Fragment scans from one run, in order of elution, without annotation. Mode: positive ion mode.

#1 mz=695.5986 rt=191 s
msms <- data.frame(mz = c(350.306, 351.309, 580.532, 635.453, 695.596),
  intensity = c(2, 100, 3, 11, 30))

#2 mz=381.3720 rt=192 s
msms <- data.frame(mz = c(88.117, 102.132, 195.129, 209.198, 260.963, 323.224, 345.356, 363.309, 363.361, 381.368),
  intensity = c(5, 7, 5, 7, 6, 100, 8, 7, 31, 22))

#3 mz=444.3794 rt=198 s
msms <- data.frame(mz = c(59.062, 315.182, 323.228, 324.230, 363.364, 381.374, 409.368, 427.302, 427.379, 444.379),
  intensity = c(40, 4, 2, 8, 2, 3, 3, 6, 2, 100))

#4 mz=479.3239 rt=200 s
msms <- data.frame(mz = c(59.063, 88.113, 89.117, 358.956, 461.400, 479.326),
  intensity = c(11, 100, 25, 3, 3, 29))

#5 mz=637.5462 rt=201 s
msms <- data.frame(mz = c(59.063, 517.351, 575.405, 577.285, 592.483, 601.408, 601.444, 619.408, 620.487, 637.549),
  intensity = c(11, 2, 6, 2, 1, 5, 2, 3, 2, 100))

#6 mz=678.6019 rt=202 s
msms <- data.frame(mz = c(100.113, 184.072, 579.492, 617.439, 618.390, 618.451, 620.458, 642.466, 661.504, 678.599),
  intensity = c(15, 65, 4, 11, 7, 23, 3, 4, 3, 100))

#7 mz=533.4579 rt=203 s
msms <- data.frame(mz = c(123.120, 143.119, 143.155, 283.174, 428.367, 446.389, 460.382, 497.436, 515.447, 533.455),
  intensity = c(3, 5, 10, 2, 3, 2, 2, 12, 12, 100))

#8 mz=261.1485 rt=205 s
msms <- data.frame(mz = c(83.000, 98.975, 99.978, 140.001, 141.005, 141.038, 159.033, 159.998, 160.035, 201.088),
  intensity = c(12, 100, 29, 41, 17, 29, 33, 26, 27, 21))

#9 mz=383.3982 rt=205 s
msms <- data.frame(mz = c(59.063, 88.114, 100.114, 296.169, 296.287, 305.267, 323.226, 325.282, 341.267, 365.313),
  intensity = c(13, 100, 34, 19, 14, 12, 77, 18, 20, 10))

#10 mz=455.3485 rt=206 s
msms <- data.frame(mz = c(59.063, 67.055, 207.106, 303.228, 402.349, 413.276, 414.269, 420.358, 455.351),
  intensity = c(2, 3, 3, 3, 15, 4, 67, 9, 100))

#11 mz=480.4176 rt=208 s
msms <- data.frame(mz = c(88.113, 89.116, 90.120, 280.183, 417.371, 445.369, 451.293, 463.391),
  intensity = c(100, 31, 4, 3, 5, 6, 4, 6))

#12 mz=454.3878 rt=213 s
msms <- data.frame(mz = c(221.228, 279.230, 301.140, 401.340, 413.266, 419.354, 437.360, 454.389),
  intensity = c(3, 6, 5, 16, 100, 20, 15, 12))

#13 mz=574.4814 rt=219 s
msms <- data.frame(mz = c(277.218, 279.231, 302.220, 373.311, 415.361, 515.308, 521.436, 539.444, 557.458, 574.474),
  intensity = c(15, 17, 3, 3, 4, 4, 4, 9, 77, 100))

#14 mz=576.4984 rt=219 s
msms <- data.frame(mz = c(95.086, 279.232, 305.246, 319.267, 489.381, 523.456, 541.459, 558.450, 559.469, 576.493),
  intensity = c(3, 44, 3, 2, 3, 10, 21, 3, 100, 88))

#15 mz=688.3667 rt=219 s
msms <- data.frame(mz = c(105.067, 285.170, 403.213, 413.231, 431.210, 431.233, 551.285, 671.338, 671.360, 688.369),
  intensity = c(14, 18, 19, 18, 9, 17, 71, 66, 14, 100))

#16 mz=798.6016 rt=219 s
msms <- data.frame(mz = c(113.133, 149.023, 167.033, 184.071, 261.148, 279.160, 391.284, 408.312, 762.529, 780.552),
  intensity = c(2, 21, 6, 7, 4, 9, 100, 3, 2, 36))

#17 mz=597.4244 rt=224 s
msms <- data.frame(mz = c(281.251, 317.191, 319.202, 420.351, 516.476, 525.459, 526.478, 544.480, 562.489, 580.500),
  intensity = c(6, 10, 9, 3, 4, 4, 12, 23, 100, 51))

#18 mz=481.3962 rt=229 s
msms <- data.frame(mz = c(88.112, 89.116, 90.114, 327.294, 372.983, 413.273, 439.261, 463.404, 464.129, 481.400),
  intensity = c(67, 30, 9, 27, 7, 7, 8, 13, 8, 100))

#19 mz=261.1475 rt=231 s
msms <- data.frame(mz = c(98.977, 99.979, 140.001, 141.005, 141.037, 158.994, 159.028, 160.000, 160.042, 201.068),
  intensity = c(100, 15, 28, 33, 14, 44, 35, 18, 15, 35))

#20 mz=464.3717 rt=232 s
msms <- data.frame(mz = c(74.099, 166.094, 171.136, 381.232, 405.235, 429.373, 431.101, 447.109, 447.379, 464.371),
  intensity = c(51, 3, 7, 3, 3, 9, 6, 4, 7, 100))

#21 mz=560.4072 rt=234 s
msms <- data.frame(mz = c(170.127, 291.231, 306.259, 430.383, 448.391, 501.330, 524.465, 542.443, 542.466, 560.407),
  intensity = c(3, 4, 2, 3, 7, 44, 9, 4, 13, 100))

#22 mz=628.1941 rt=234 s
msms <- data.frame(mz = c(223.063, 266.999, 281.052, 297.085, 341.017, 355.071, 371.102, 429.092, 445.120, 628.194),
  intensity = c(20, 23, 26, 12, 20, 94, 100, 16, 22, 47))

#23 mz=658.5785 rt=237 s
msms <- data.frame(mz = c(100.113, 317.181, 318.188, 319.196, 320.193, 597.402, 598.421, 616.403, 622.437, 658.583),
  intensity = c(17, 10, 9, 5, 7, 5, 100, 4, 6, 32))

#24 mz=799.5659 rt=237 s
msms <- data.frame(mz = c(149.023, 167.035, 184.073, 261.148, 279.156, 280.165, 391.284, 392.287, 781.553, 799.565),
  intensity = c(15, 6, 19, 3, 4, 4, 56, 44, 100, 67))

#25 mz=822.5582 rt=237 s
msms <- data.frame(mz = c(184.074, 804.550, 822.558),
  intensity = c(21, 93, 100))

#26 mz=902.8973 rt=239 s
msms <- data.frame(mz = c(649.211, 689.242, 690.246, 767.289, 768.293, 807.320, 808.322, 885.366, 886.368, 887.371),
  intensity = c(2, 3, 2, 7, 7, 5, 5, 60, 100, 4))

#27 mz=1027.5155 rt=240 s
msms <- data.frame(mz = c(143.119, 143.154, 885.341, 907.343, 908.353, 967.358, 985.363, 1027.509),
  intensity = c(7, 100, 2, 8, 2, 36, 6, 66))

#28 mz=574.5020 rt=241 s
msms <- data.frame(mz = c(213.180, 367.365, 401.413, 419.424, 437.433, 465.430, 473.359, 521.441, 539.455, 557.461),
  intensity = c(3, 3, 4, 22, 50, 21, 4, 11, 25, 100))

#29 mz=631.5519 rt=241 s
msms <- data.frame(mz = c(102.129, 241.137, 530.448, 531.431, 532.426, 571.289, 571.377, 571.406, 571.422, 631.553),
  intensity = c(15, 1, 2, 3, 10, 1, 3, 1, 2, 100))

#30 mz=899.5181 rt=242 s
msms <- data.frame(mz = c(184.072, 891.374, 892.350, 892.388),
  intensity = c(3, 100, 8, 21))

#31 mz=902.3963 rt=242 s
msms <- data.frame(mz = c(649.207, 689.239, 767.285, 807.317, 885.364, 886.363, 887.085, 887.311, 887.761, 902.391),
  intensity = c(6, 7, 16, 14, 100, 9, 4, 4, 16, 13))

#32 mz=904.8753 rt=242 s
msms <- data.frame(mz = c(769.292, 770.295, 809.321, 810.327, 885.365, 886.367, 887.370, 888.374, 889.377, 904.865),
  intensity = c(8, 4, 6, 3, 33, 14, 96, 100, 4, 8))

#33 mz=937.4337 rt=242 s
msms <- data.frame(mz = c(689.215, 807.327, 885.364, 886.363, 888.368, 902.391, 903.389),
  intensity = c(2, 3, 100, 14, 2, 17, 5))

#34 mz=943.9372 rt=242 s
msms <- data.frame(mz = c(59.063, 767.290, 885.366, 886.370, 887.360, 902.394, 904.840, 905.346, 905.848, 941.409),
  intensity = c(18, 5, 100, 35, 8, 7, 6, 32, 11, 5))

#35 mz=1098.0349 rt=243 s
msms <- data.frame(mz = c(391.282, 767.287, 807.322, 885.364, 886.368, 887.376, 902.389, 902.894, 903.392, 1098.044),
  intensity = c(3, 4, 3, 100, 76, 8, 24, 11, 20, 4))

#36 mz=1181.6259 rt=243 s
msms <- data.frame(mz = c(559.465, 576.492, 885.364, 886.369, 887.379, 902.388, 903.412, 907.349, 908.354, 1181.621),
  intensity = c(3, 5, 100, 30, 6, 21, 4, 11, 3, 11))

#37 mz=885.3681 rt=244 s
msms <- data.frame(mz = c(119.086, 571.165, 611.196, 649.211, 689.242, 729.274, 767.289, 807.320, 882.538, 885.366),
  intensity = c(1, 2, 1, 6, 7, 3, 15, 12, 2, 100))

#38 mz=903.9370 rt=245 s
msms <- data.frame(mz = c(690.246, 768.292, 769.296, 808.324, 809.328, 885.368, 886.370, 887.373, 888.376),
  intensity = c(3, 7, 5, 5, 4, 11, 68, 100, 9))

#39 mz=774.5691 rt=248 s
msms <- data.frame(mz = c(184.073, 756.552, 774.560),
  intensity = c(21, 100, 30))

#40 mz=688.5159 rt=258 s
msms <- data.frame(mz = c(89.061, 133.087, 177.111, 503.305, 603.426, 625.416, 625.468, 628.362, 671.515, 688.517),
  intensity = c(1, 2, 1, 11, 3, 8, 2, 2, 1, 100))

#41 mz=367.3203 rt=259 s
msms <- data.frame(mz = c(88.114, 89.117, 202.049, 263.022, 266.150, 279.100, 280.096, 280.201, 309.183, 367.319),
  intensity = c(14, 6, 3, 3, 3, 6, 37, 7, 2, 100))

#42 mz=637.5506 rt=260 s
msms <- data.frame(mz = c(59.063, 209.106, 517.364, 577.329, 577.433, 601.425, 602.465, 602.507, 619.379, 637.550),
  intensity = c(16, 1, 2, 3, 4, 1, 1, 1, 7, 100))

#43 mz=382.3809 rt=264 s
msms <- data.frame(mz = c(59.063, 59.087, 88.112, 101.062, 319.189, 323.320, 324.328, 365.319, 365.344, 382.384),
  intensity = c(61, 7, 12, 6, 7, 4, 17, 6, 4, 100))

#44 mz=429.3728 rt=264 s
msms <- data.frame(mz = c(88.112, 89.114, 103.130, 165.094, 272.162, 309.214, 351.185, 411.369, 427.872, 429.373),
  intensity = c(5, 5, 2, 9, 5, 1, 5, 5, 10, 100))

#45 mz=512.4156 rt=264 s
msms <- data.frame(mz = c(133.086, 133.091, 133.097, 177.109, 177.116, 327.198, 495.281, 495.380, 495.397, 512.412),
  intensity = c(3, 1, 1, 2, 3, 45, 1, 3, 8, 100))

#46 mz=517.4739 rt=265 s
msms <- data.frame(mz = c(81.074, 123.117, 133.101, 378.350, 429.340, 444.380, 457.325, 500.438, 517.472),
  intensity = c(1, 5, 1, 2, 1, 12, 1, 1, 100))

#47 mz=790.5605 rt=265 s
msms <- data.frame(mz = c(184.073, 400.377, 650.434, 730.469, 754.534, 754.559, 756.546, 772.539, 773.562, 790.559),
  intensity = c(34, 1, 1, 1, 5, 1, 33, 44, 1, 100))

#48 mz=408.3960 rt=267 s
msms <- data.frame(mz = c(71.087, 149.023, 167.033, 261.148, 279.160, 391.285),
  intensity = c(2, 100, 14, 3, 11, 56))

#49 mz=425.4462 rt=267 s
msms <- data.frame(mz = c(59.069, 88.077, 88.114, 102.129, 239.148, 240.153, 324.329, 326.335, 408.351, 425.446),
  intensity = c(6, 13, 100, 29, 8, 6, 19, 8, 7, 55))

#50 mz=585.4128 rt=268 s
msms <- data.frame(mz = c(157.099, 161.133, 175.157, 305.265, 390.319, 413.276, 523.286, 549.409, 550.410, 585.412),
  intensity = c(2, 2, 1, 1, 2, 7, 2, 1, 1, 100))

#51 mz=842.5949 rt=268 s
msms <- data.frame(mz = c(184.073, 659.461, 659.509, 783.454, 783.508, 784.569, 806.551, 806.581, 824.580, 842.585),
  intensity = c(11, 3, 1, 5, 1, 2, 2, 3, 23, 100))

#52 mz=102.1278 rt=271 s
msms <- data.frame(mz = c(58.068, 60.048, 60.085, 74.098, 102.129),
  intensity = c(2, 43, 35, 1, 100))

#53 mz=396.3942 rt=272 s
msms <- data.frame(mz = c(59.064, 84.082, 88.114, 295.201, 338.346, 379.299, 396.392),
  intensity = c(100, 5, 2, 10, 3, 11, 67))

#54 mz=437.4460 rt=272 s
msms <- data.frame(mz = c(88.112, 100.114, 149.026, 150.028, 256.964, 350.344, 392.289, 398.275, 419.397, 437.452),
  intensity = c(48, 73, 58, 31, 16, 16, 92, 16, 29, 100))

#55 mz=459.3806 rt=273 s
msms <- data.frame(mz = c(59.059, 69.049, 88.113, 132.136, 207.109, 305.244, 399.287, 424.409, 442.408, 459.375),
  intensity = c(2, 2, 8, 2, 6, 23, 12, 8, 6, 100))

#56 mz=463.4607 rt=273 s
msms <- data.frame(mz = c(180.002, 247.059, 390.369, 390.384, 403.278, 428.254, 445.369, 445.393, 446.434, 463.461),
  intensity = c(5, 4, 8, 5, 6, 55, 11, 3, 3, 100))

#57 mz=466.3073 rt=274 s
msms <- data.frame(mz = c(76.076, 91.056, 119.084, 119.097, 293.189, 371.239, 406.155, 425.327, 431.260, 466.311),
  intensity = c(4, 4, 28, 4, 35, 89, 6, 23, 3, 100))

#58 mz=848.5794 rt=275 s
msms <- data.frame(mz = c(184.072, 664.492, 665.505, 789.498, 830.562, 848.567),
  intensity = c(15, 2, 5, 9, 71, 100))

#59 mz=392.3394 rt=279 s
msms <- data.frame(mz = c(57.073, 71.087, 149.023, 150.027, 167.033, 168.037, 279.158, 280.161, 392.340),
  intensity = c(2, 3, 100, 50, 13, 6, 3, 7, 5))

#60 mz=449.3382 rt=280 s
msms <- data.frame(mz = c(59.063, 350.342, 449.340),
  intensity = c(53, 7, 100))

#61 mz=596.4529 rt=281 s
msms <- data.frame(mz = c(151.075, 399.395, 417.371, 441.370, 525.460, 543.407, 543.476, 561.486, 579.488, 596.448),
  intensity = c(43, 13, 95, 10, 9, 9, 12, 15, 7, 100))

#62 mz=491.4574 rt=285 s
msms <- data.frame(mz = c(83.088, 84.086, 100.113, 101.114, 123.117, 352.322, 390.380, 392.292, 418.369, 491.457),
  intensity = c(3, 2, 24, 11, 4, 3, 2, 3, 15, 100))

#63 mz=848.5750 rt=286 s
msms <- data.frame(mz = c(184.074, 664.489, 665.508, 665.530, 788.511, 789.498, 830.572, 848.575),
  intensity = c(13, 1, 8, 2, 1, 12, 44, 100))

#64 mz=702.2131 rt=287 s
msms <- data.frame(mz = c(184.073, 267.001, 297.086, 341.022, 355.070, 371.100, 429.089, 445.120, 667.175, 702.212),
  intensity = c(30, 15, 15, 23, 67, 56, 39, 46, 15, 100))

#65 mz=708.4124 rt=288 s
msms <- data.frame(mz = c(88.112, 184.072, 318.328, 503.462, 517.466, 593.514, 623.425, 647.238, 691.456, 708.419),
  intensity = c(11, 11, 4, 17, 17, 10, 7, 4, 5, 100))

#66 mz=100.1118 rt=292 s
msms <- data.frame(mz = c(53.043, 55.058, 83.088, 100.115),
  intensity = c(4, 100, 68, 75))

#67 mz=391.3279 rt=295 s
msms <- data.frame(mz = c(57.073, 71.088, 113.133, 121.029, 149.023, 167.034, 279.159),
  intensity = c(2, 3, 2, 2, 100, 13, 7))

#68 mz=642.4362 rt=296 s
msms <- data.frame(mz = c(105.070, 385.291, 505.346, 519.334, 607.393, 625.408, 642.433),
  intensity = c(12, 5, 6, 2, 2, 100, 50))

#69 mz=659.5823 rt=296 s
msms <- data.frame(mz = c(102.127, 517.383, 560.461, 560.477, 599.409, 599.437, 601.416, 601.440, 641.469, 659.580),
  intensity = c(11, 2, 2, 2, 5, 13, 1, 1, 1, 100))

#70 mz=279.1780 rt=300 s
msms <- data.frame(mz = c(88.114, 98.976, 149.023, 158.997, 159.033, 173.050, 201.046, 219.016, 219.054, 219.090),
  intensity = c(15, 100, 53, 53, 56, 7, 36, 5, 18, 14))

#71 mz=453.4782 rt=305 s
msms <- data.frame(mz = c(88.114, 100.120, 102.129, 133.086, 366.358, 366.379, 393.300, 435.339, 435.422, 453.473),
  intensity = c(89, 10, 15, 5, 6, 12, 39, 12, 9, 100))

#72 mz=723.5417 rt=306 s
msms <- data.frame(mz = c(146.984, 184.074, 185.076, 514.465, 540.474, 638.455, 664.468, 697.523, 723.534),
  intensity = c(1, 2, 1, 1, 16, 1, 20, 1, 100))

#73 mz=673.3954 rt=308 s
msms <- data.frame(mz = c(184.075, 283.114, 560.053),
  intensity = c(100, 6, 16))

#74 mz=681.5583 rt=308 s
msms <- data.frame(mz = c(468.468, 474.466, 492.470, 498.484, 622.475, 664.453, 679.347, 681.549),
  intensity = c(4, 3, 1, 19, 33, 1, 1, 100))

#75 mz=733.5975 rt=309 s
msms <- data.frame(mz = c(184.073, 675.542, 733.589),
  intensity = c(29, 100, 19))

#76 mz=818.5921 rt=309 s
msms <- data.frame(mz = c(184.073, 714.495, 730.503, 758.530, 758.562, 760.574, 782.559, 784.584, 800.575, 818.588),
  intensity = c(28, 1, 3, 2, 1, 6, 3, 20, 38, 100))

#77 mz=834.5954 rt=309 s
msms <- data.frame(mz = c(184.073, 236.236, 264.266, 474.462, 492.476, 510.488, 649.527, 774.518, 816.579, 834.587),
  intensity = c(10, 8, 4, 5, 38, 7, 6, 12, 53, 100))

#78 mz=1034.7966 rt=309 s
msms <- data.frame(mz = c(514.459, 638.447, 639.450, 695.311, 697.525, 698.520, 1034.785),
  intensity = c(6, 20, 3, 2, 100, 15, 35))

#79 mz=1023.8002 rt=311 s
msms <- data.frame(mz = c(184.073, 514.459, 633.488, 638.452, 675.542, 676.554, 697.524, 698.503, 698.544, 1023.791),
  intensity = c(17, 4, 4, 18, 87, 15, 79, 5, 4, 100))

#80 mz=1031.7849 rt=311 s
msms <- data.frame(mz = c(474.468, 492.477, 664.976, 694.516, 695.021, 697.524, 786.047, 837.461, 837.490, 1031.780),
  intensity = c(1, 1, 1, 10, 2, 2, 1, 1, 2, 100))

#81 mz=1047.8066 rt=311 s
msms <- data.frame(mz = c(514.465, 515.463, 540.474, 638.450, 664.467, 697.523, 698.528, 723.539, 724.541, 1047.794),
  intensity = c(8, 3, 5, 19, 11, 100, 18, 49, 8, 74))

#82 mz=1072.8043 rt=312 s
msms <- data.frame(mz = c(518.485, 519.489, 638.454, 681.540, 697.521, 698.534, 723.538, 1042.759, 1054.730, 1054.798),
  intensity = c(17, 9, 24, 15, 100, 24, 23, 9, 9, 9))

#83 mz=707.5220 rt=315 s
msms <- data.frame(mz = c(184.072, 185.078, 492.482, 494.493, 500.481, 518.476, 518.496, 524.502, 648.492, 705.308),
  intensity = c(9, 3, 4, 10, 12, 3, 4, 51, 100, 3))

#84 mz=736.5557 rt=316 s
msms <- data.frame(mz = c(184.074, 282.280, 283.276, 540.469, 540.487, 595.462, 595.493, 664.463, 678.506, 724.546),
  intensity = c(29, 3, 3, 4, 6, 7, 7, 6, 100, 3))

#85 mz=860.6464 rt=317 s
msms <- data.frame(mz = c(184.072, 262.254, 280.266, 500.482, 518.493, 536.506, 680.543, 784.586, 802.592, 842.597),
  intensity = c(5, 26, 3, 14, 88, 13, 5, 26, 23, 100))

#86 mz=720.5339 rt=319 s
msms <- data.frame(mz = c(184.072, 280.263, 461.789, 500.483, 518.494, 519.495, 680.433, 690.995, 691.499, 720.533),
  intensity = c(5, 2, 2, 10, 10, 2, 4, 6, 3, 100))

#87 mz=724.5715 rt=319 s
msms <- data.frame(mz = c(540.473, 541.477, 664.465, 665.471, 722.224),
  intensity = c(12, 67, 10, 100, 2))

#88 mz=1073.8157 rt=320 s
msms <- data.frame(mz = c(540.475, 664.465, 665.473, 723.540, 724.545, 1073.809),
  intensity = c(7, 18, 2, 100, 15, 44))

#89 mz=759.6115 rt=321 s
msms <- data.frame(mz = c(184.074, 701.559),
  intensity = c(30, 100))

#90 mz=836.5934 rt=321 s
msms <- data.frame(mz = c(165.091, 184.073, 429.372, 512.513, 651.543, 776.478, 778.537, 818.604, 836.604),
  intensity = c(5, 19, 3, 3, 4, 3, 100, 19, 71))

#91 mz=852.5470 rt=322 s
msms <- data.frame(mz = c(184.074, 834.599),
  intensity = c(22, 100))

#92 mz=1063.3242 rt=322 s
msms <- data.frame(mz = c(184.074, 664.455, 664.477, 701.558, 702.558, 702.583, 723.540, 724.546, 725.545, 1063.322),
  intensity = c(12, 7, 5, 59, 22, 10, 55, 35, 6, 100))

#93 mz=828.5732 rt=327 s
msms <- data.frame(mz = c(184.073, 769.469, 810.598, 828.561),
  intensity = c(21, 1, 55, 100))

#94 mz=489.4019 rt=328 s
msms <- data.frame(mz = c(59.065, 160.990, 204.977, 317.105, 416.365, 429.370, 431.349, 472.334, 472.358, 489.403),
  intensity = c(12, 3, 4, 9, 13, 24, 9, 9, 5, 100))

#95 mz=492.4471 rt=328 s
msms <- data.frame(mz = c(100.113, 101.114, 102.129, 251.049, 307.120, 363.175, 419.232, 429.372, 475.297, 492.453),
  intensity = c(11, 8, 100, 7, 5, 23, 17, 14, 21, 12))

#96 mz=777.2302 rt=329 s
msms <- data.frame(mz = c(184.073, 355.072, 356.069, 371.099, 372.102, 430.092, 594.463, 690.563, 742.197, 777.234),
  intensity = c(58, 18, 16, 21, 18, 12, 14, 27, 16, 100))

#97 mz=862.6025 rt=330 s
msms <- data.frame(mz = c(184.073, 775.556, 804.552, 862.606),
  intensity = c(13, 2, 100, 21))

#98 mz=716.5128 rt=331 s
msms <- data.frame(mz = c(125.003, 184.074, 185.079, 264.270, 507.500, 518.495, 536.500, 554.512, 698.552, 711.536),
  intensity = c(5, 100, 13, 5, 5, 6, 15, 8, 48, 5))

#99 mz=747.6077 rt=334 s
msms <- data.frame(mz = c(184.073, 689.555, 729.582, 747.600),
  intensity = c(50, 71, 2, 100))

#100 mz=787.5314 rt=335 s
msms <- data.frame(mz = c(184.073, 185.077, 444.235, 602.519, 638.414, 646.469, 728.474, 729.552, 729.577, 787.527),
  intensity = c(23, 4, 2, 3, 3, 3, 2, 7, 2, 100))

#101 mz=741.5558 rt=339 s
msms <- data.frame(mz = c(184.073, 547.478, 552.506, 558.482, 569.456, 600.501, 682.473, 693.441, 730.536, 731.538),
  intensity = c(27, 8, 24, 37, 13, 8, 100, 15, 77, 18))

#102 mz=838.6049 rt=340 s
msms <- data.frame(mz = c(184.073, 697.510, 780.550, 820.617, 838.608),
  intensity = c(14, 11, 100, 7, 29))

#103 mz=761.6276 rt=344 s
msms <- data.frame(mz = c(184.073, 185.075, 703.571),
  intensity = c(37, 2, 100))

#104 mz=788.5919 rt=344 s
msms <- data.frame(mz = c(184.073, 603.533, 647.503, 730.535, 780.549),
  intensity = c(22, 23, 7, 100, 7))

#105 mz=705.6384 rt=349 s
msms <- data.frame(mz = c(86.098, 125.000, 184.074, 185.076, 186.078, 687.572, 703.327),
  intensity = c(2, 6, 100, 52, 25, 8, 4))

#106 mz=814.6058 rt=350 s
msms <- data.frame(mz = c(184.074, 629.536, 756.550, 796.623, 814.595),
  intensity = c(15, 4, 100, 2, 24))

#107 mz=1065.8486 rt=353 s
msms <- data.frame(mz = c(184.073, 666.485, 667.486, 685.561, 703.575, 704.579, 725.554, 726.550, 726.580, 1065.846),
  intensity = c(12, 12, 4, 4, 100, 13, 74, 6, 3, 56))

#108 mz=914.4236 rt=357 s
msms <- data.frame(mz = c(633.212, 673.245, 751.292, 783.571, 856.586, 869.368, 914.426),
  intensity = c(2, 2, 5, 10, 10, 100, 76))

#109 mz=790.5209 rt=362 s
msms <- data.frame(mz = c(184.072, 369.350, 386.373, 404.388, 607.476, 649.518, 703.572, 731.469, 732.549, 782.569),
  intensity = c(47, 100, 3, 57, 4, 29, 6, 3, 88, 3))

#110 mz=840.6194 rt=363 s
msms <- data.frame(mz = c(184.072, 782.567, 840.615),
  intensity = c(13, 100, 24))

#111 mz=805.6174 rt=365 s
msms <- data.frame(mz = c(146.981, 184.074, 600.507, 621.483, 622.488, 645.482, 745.475, 746.479, 782.563, 783.573),
  intensity = c(6, 100, 9, 11, 68, 4, 10, 83, 17, 5))

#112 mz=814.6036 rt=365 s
msms <- data.frame(mz = c(184.073, 629.550, 673.518, 756.553, 806.567),
  intensity = c(30, 13, 14, 100, 36))

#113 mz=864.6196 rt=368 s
msms <- data.frame(mz = c(184.073, 806.566, 864.617),
  intensity = c(11, 100, 21))

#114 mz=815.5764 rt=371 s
msms <- data.frame(mz = c(184.073, 732.551, 782.559, 806.568, 807.572, 808.576, 815.571),
  intensity = c(25, 6, 3, 100, 97, 22, 23))

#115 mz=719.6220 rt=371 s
msms <- data.frame(mz = c(125.000, 184.073, 185.076, 186.077, 701.582),
  intensity = c(3, 100, 33, 14, 5))

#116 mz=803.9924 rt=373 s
msms <- data.frame(mz = c(184.072, 489.225, 599.515, 621.483, 745.475, 758.569, 782.562, 783.569, 784.581, 801.970),
  intensity = c(50, 3, 5, 35, 53, 37, 100, 63, 25, 5))

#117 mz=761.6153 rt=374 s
msms <- data.frame(mz = c(125.000, 184.073, 185.076, 186.078, 187.080, 759.145),
  intensity = c(4, 100, 50, 38, 5, 7))

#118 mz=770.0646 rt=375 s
msms <- data.frame(mz = c(184.072, 579.536, 580.539, 581.540, 597.484, 721.479, 758.567, 759.570, 760.572, 770.059),
  intensity = c(100, 10, 29, 34, 18, 16, 95, 81, 13, 20))

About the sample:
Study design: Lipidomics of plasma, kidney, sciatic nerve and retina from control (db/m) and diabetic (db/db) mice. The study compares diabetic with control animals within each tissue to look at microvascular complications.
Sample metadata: run type: pooled QC
Project: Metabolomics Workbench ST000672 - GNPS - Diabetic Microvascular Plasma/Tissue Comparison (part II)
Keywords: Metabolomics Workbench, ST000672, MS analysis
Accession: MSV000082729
